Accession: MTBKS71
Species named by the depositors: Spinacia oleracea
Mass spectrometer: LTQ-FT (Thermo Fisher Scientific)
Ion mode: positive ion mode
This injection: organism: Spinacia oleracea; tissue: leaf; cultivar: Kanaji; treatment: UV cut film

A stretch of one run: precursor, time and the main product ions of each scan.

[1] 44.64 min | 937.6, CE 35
- Dominant [over 50%]: 659.4
- Major [15 to 50%]: 681.2
- Minor [4 to 15%]: 775.5,497.5,856.7

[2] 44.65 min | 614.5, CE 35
- Dominant [over 50%]: 595.4,521.4
- Major [15 to 50%]: 596.5,539.4,522.5,503.5
- Minor [4 to 15%]: 335.3,337.3,489.3,540.4

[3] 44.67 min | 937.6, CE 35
- Dominant [over 50%]: 659.4,681.3
- Major [15 to 50%]: 497.5,660.5
- Minor [4 to 15%]: 682.2,775.3,658.8,909.6,405.0
- Trace [up to 4%]: 784.1

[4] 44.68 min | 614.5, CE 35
- Dominant [over 50%]: 595.4,521.4
- Major [15 to 50%]: 596.5,539.4,503.5,522.4
- Minor [4 to 15%]: 489.4,335.2,540.5,337.3

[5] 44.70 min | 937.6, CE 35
- Dominant [over 50%]: 659.4
- Major [15 to 50%]: 681.4
- Minor [4 to 15%]: 480.4,405.1,775.4,519.4,497.4,660.5
- Trace [up to 4%]: 613.5

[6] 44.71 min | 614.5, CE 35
- Dominant [over 50%]: 595.4,521.4
- Major [15 to 50%]: 596.5,539.4,503.4,522.4,337.4
- Minor [4 to 15%]: 540.5,489.4,557.5

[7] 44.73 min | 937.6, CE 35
- Dominant [over 50%]: 659.3
- Major [15 to 50%]: 681.3
- Minor [4 to 15%]: 660.4,909.5,682.5,497.4,775.5,667.4,519.5,565.3

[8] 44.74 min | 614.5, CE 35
- Dominant [over 50%]: 595.4
- Major [15 to 50%]: 521.3,596.5,503.4,539.5,522.4
- Minor [4 to 15%]: 540.3,557.5,335.2,355.4

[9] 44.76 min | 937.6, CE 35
- Dominant [over 50%]: 659.3
- Major [15 to 50%]: 681.2
- Minor [4 to 15%]: 918.7,909.4,404.8,347.3,919.4
- Trace [up to 4%]: 335.1,682.4,497.6

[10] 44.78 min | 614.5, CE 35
- Dominant [over 50%]: 595.4,521.4
- Major [15 to 50%]: 596.5,539.4,503.3,522.5,489.4,540.5
- Minor [4 to 15%]: 557.3,337.3

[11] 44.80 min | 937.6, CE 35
- Dominant [over 50%]: 659.4
- Major [15 to 50%]: 681.4
- Minor [4 to 15%]: 497.5,775.6,405.3,519.5,660.4,866.4
- Trace [up to 4%]: 380.5

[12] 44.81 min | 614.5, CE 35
- Dominant [over 50%]: 595.5,521.4
- Major [15 to 50%]: 596.5,539.4,503.3,522.5,489.2
- Minor [4 to 15%]: 335.2,557.4,540.5

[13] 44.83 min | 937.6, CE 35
- Dominant [over 50%]: 681.3,659.3
- Major [15 to 50%]: 775.3,497.5
- Minor [4 to 15%]: 519.3,347.0,856.6,660.4,909.9,656.9

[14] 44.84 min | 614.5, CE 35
- Dominant [over 50%]: 595.4,521.4,596.5
- Major [15 to 50%]: 539.4,503.4,522.5
- Minor [4 to 15%]: 337.3,489.2,335.3,529.3

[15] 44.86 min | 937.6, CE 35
- Dominant [over 50%]: 659.4
- Major [15 to 50%]: 681.4,497.4
- Minor [4 to 15%]: 775.5,660.6,519.4
- Trace [up to 4%]: 403.2

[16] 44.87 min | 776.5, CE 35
- Dominant [over 50%]: 614.5
- Major [15 to 50%]: 758.2,740.3,722.4,613.5
- Minor [4 to 15%]: 612.4,704.5,390.4,291.4,701.9

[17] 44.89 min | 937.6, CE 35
- Dominant [over 50%]: 659.3
- Major [15 to 50%]: 681.3,519.3
- Minor [4 to 15%]: 497.4,682.5,660.4,893.6,776.5
- Trace [up to 4%]: 713.4

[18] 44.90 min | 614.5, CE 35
- Dominant [over 50%]: 595.4,521.4
- Major [15 to 50%]: 596.5,539.4,503.3,522.4
- Minor [4 to 15%]: 337.2,335.3,557.4,540.5

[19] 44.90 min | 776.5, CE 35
- Dominant [over 50%]: 614.5,758.3
- Major [15 to 50%]: 740.4,702.2,613.5
- Minor [4 to 15%]: 406.1,335.2,645.8,571.3,722.3

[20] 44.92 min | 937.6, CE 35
- Dominant [over 50%]: 659.3,681.2
- Major [15 to 50%]: 682.1,660.7,497.4
- Minor [4 to 15%]: 775.5,909.5,919.3,347.0,405.5

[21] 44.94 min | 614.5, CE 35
- Dominant [over 50%]: 595.4,521.4
- Major [15 to 50%]: 596.4,539.4,503.4,522.4
- Minor [4 to 15%]: 335.4,337.3,489.4,543.4

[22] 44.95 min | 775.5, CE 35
- Dominant [over 50%]: 613.5
- Major [15 to 50%]: 757.5,739.5
- Minor [4 to 15%]: 721.5,405.3,697.3,611.5,595.4,479.2,679.4

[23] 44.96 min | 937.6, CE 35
- Dominant [over 50%]: 659.4,681.3
- Major [15 to 50%]: 775.5
- Minor [4 to 15%]: 910.1,682.2,660.4
- Trace [up to 4%]: 431.3,776.5

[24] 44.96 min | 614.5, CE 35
- Dominant [over 50%]: 595.4
- Major [15 to 50%]: 521.4,596.5,539.3,503.4,522.4
- Minor [4 to 15%]: 540.4,335.2,489.3,504.5

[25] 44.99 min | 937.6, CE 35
- Dominant [over 50%]: 659.3
- Major [15 to 50%]: 681.4
- Minor [4 to 15%]: 519.4,660.4,909.4,775.5,682.4

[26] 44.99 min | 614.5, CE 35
- Dominant [over 50%]: 595.3,521.4
- Major [15 to 50%]: 596.5,539.3,503.3,522.5
- Minor [4 to 15%]: 540.5,335.3,489.2,557.5

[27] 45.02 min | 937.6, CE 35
- Dominant [over 50%]: 659.4,681.4
- Major [15 to 50%]: 775.5
- Minor [4 to 15%]: 660.5,497.3,355.1,405.4,739.4,624.8,909.6

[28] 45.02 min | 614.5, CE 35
- Dominant [over 50%]: 595.4,521.4
- Major [15 to 50%]: 596.5,539.4,503.4,522.5,540.5
- Minor [4 to 15%]: 335.3,337.3,489.3

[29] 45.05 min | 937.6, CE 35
- Dominant [over 50%]: 659.4
- Major [15 to 50%]: 681.5
- Minor [4 to 15%]: 405.1,775.7,519.0,901.0,365.4,539.2

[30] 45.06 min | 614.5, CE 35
- Dominant [over 50%]: 595.4,521.4,596.5
- Major [15 to 50%]: 539.3,503.3,522.4,335.2,540.4,557.2
- Minor [4 to 15%]: 337.3

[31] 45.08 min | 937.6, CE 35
- Dominant [over 50%]: 659.3,681.3
- Major [15 to 50%]: 613.2,660.1
- Minor [4 to 15%]: 496.6,347.3,919.6,698.4,598.6,317.2

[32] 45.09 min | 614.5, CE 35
- Dominant [over 50%]: 595.4,521.4
- Major [15 to 50%]: 596.5,539.4,503.4,522.4
- Minor [4 to 15%]: 335.3,489.3,540.4,337.5

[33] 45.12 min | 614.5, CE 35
- Dominant [over 50%]: 595.4,521.4
- Major [15 to 50%]: 596.4,539.4,503.4
- Minor [4 to 15%]: 522.4,337.1,489.4,335.3,543.3

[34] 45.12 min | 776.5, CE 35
- Dominant [over 50%]: 614.6,740.2,758.3
- Major [15 to 50%]: 613.8
- Minor [4 to 15%]: 680.5,611.1,698.4,704.5,612.5,722.6

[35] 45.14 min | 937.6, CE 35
- Dominant [over 50%]: 659.1,681.3,497.6
- Major [15 to 50%]: 682.2,902.5,523.4,775.3
- Minor [4 to 15%]: 613.6,659.7,626.0

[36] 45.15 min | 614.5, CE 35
- Dominant [over 50%]: 595.4,521.4
- Major [15 to 50%]: 596.4,539.4,503.3,522.4
- Minor [4 to 15%]: 335.2,529.4,489.4,337.3

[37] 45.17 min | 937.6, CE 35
- Dominant [over 50%]: 681.4,659.3
- Minor [4 to 15%]: 519.3,497.2,443.5,919.5,776.0,660.4,417.4,613.4

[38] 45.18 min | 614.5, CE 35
- Dominant [over 50%]: 595.4,521.4
- Major [15 to 50%]: 596.5,539.4,503.3,522.5
- Minor [4 to 15%]: 335.2,543.3,337.3,529.3

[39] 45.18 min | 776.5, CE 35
- Dominant [over 50%]: 614.5
- Major [15 to 50%]: 758.3,740.6,613.6,722.4
- Minor [4 to 15%]: 698.3,704.6,645.9,702.0,383.5

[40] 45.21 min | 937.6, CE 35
- Dominant [over 50%]: 681.3,659.3
- Major [15 to 50%]: 775.6
- Minor [4 to 15%]: 660.3,335.3,520.4,519.5,640.8,497.4,405.3

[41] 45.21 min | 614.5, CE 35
- Dominant [over 50%]: 595.4,521.4
- Major [15 to 50%]: 596.5,539.4,503.3,522.4
- Minor [4 to 15%]: 540.5,489.4,529.4,335.3

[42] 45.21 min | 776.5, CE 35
- Dominant [over 50%]: 614.5
- Major [15 to 50%]: 613.3,758.2,740.6
- Minor [4 to 15%]: 645.7,722.6,405.3,656.3,595.4,414.3

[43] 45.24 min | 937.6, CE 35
- Dominant [over 50%]: 659.4
- Major [15 to 50%]: 681.4,497.4,823.8
- Minor [4 to 15%]: 405.2,682.6,775.6,406.3,685.3,909.6

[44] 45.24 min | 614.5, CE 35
- Dominant [over 50%]: 595.4,521.4
- Major [15 to 50%]: 596.4,503.3,539.3,522.4,335.3
- Minor [4 to 15%]: 489.4,540.5,337.3

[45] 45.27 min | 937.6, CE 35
- Dominant [over 50%]: 659.4,681.4
- Minor [4 to 15%]: 519.6,801.5,405.2,496.9,909.2,497.5,775.4
- Trace [up to 4%]: 573.4

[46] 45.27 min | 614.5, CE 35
- Dominant [over 50%]: 595.4,521.4
- Major [15 to 50%]: 596.5,539.4,503.4,522.5
- Minor [4 to 15%]: 489.2,540.5,335.3,337.2

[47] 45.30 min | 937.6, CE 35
- Dominant [over 50%]: 659.3
- Major [15 to 50%]: 681.4,660.2
- Minor [4 to 15%]: 519.3,613.5,909.4,796.8,682.4,581.2,733.3

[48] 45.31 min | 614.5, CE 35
- Dominant [over 50%]: 595.4,521.4,596.4
- Major [15 to 50%]: 539.4,522.4,503.3
- Minor [4 to 15%]: 489.2,335.2,337.4,529.5

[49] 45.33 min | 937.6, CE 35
- Dominant [over 50%]: 659.4,681.4
- Major [15 to 50%]: 497.5,347.3,775.6
- Minor [4 to 15%]: 613.4,495.6,900.9,776.4
- Trace [up to 4%]: 519.2

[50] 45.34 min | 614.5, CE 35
- Dominant [over 50%]: 595.4,521.4
- Major [15 to 50%]: 596.5,539.4,503.3,522.4
- Minor [4 to 15%]: 335.1,337.4,489.3,475.4

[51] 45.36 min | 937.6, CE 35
- Dominant [over 50%]: 659.3,681.4
- Minor [4 to 15%]: 806.3,789.6,468.2,697.6,352.9,775.7,609.5,497.5

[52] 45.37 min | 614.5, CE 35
- Dominant [over 50%]: 595.4,521.3
- Major [15 to 50%]: 596.5,539.4,522.4,503.4
- Minor [4 to 15%]: 335.3,540.4,337.2,557.4

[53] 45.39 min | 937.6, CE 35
- Dominant [over 50%]: 659.5,681.5
- Minor [4 to 15%]: 497.2,313.4,682.3,775.6,660.2,658.9,613.8,909.4

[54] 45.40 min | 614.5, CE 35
- Dominant [over 50%]: 595.4,521.4,596.5
- Major [15 to 50%]: 539.4,503.4,522.4,337.4,489.2,540.4
- Minor [4 to 15%]: 335.3

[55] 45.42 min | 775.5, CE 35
- Dominant [over 50%]: 613.6
- Major [15 to 50%]: 757.3,739.4,613.0,721.4
- Minor [4 to 15%]: 697.1,611.3,679.3,685.7,703.5

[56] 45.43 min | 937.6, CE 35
- Dominant [over 50%]: 659.5,681.3
- Major [15 to 50%]: 775.5
- Minor [4 to 15%]: 682.4,497.3,660.5,347.1,375.4

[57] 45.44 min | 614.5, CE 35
- Dominant [over 50%]: 595.4,521.4
- Major [15 to 50%]: 596.5,539.4,503.4,522.4
- Minor [4 to 15%]: 335.3,489.4,337.3,557.5

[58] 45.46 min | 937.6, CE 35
- Dominant [over 50%]: 659.3,681.4
- Major [15 to 50%]: 775.5
- Minor [4 to 15%]: 909.4,519.5,433.4,853.8,405.0,497.2,414.1

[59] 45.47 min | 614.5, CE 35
- Dominant [over 50%]: 595.4,521.4
- Major [15 to 50%]: 596.4,539.4,503.3,522.5
- Minor [4 to 15%]: 335.2,489.3,540.3,577.4

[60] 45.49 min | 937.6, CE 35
- Dominant [over 50%]: 659.5,681.4
- Major [15 to 50%]: 497.3,682.4,775.8
- Minor [4 to 15%]: 405.3,739.6,775.0,417.1,570.6
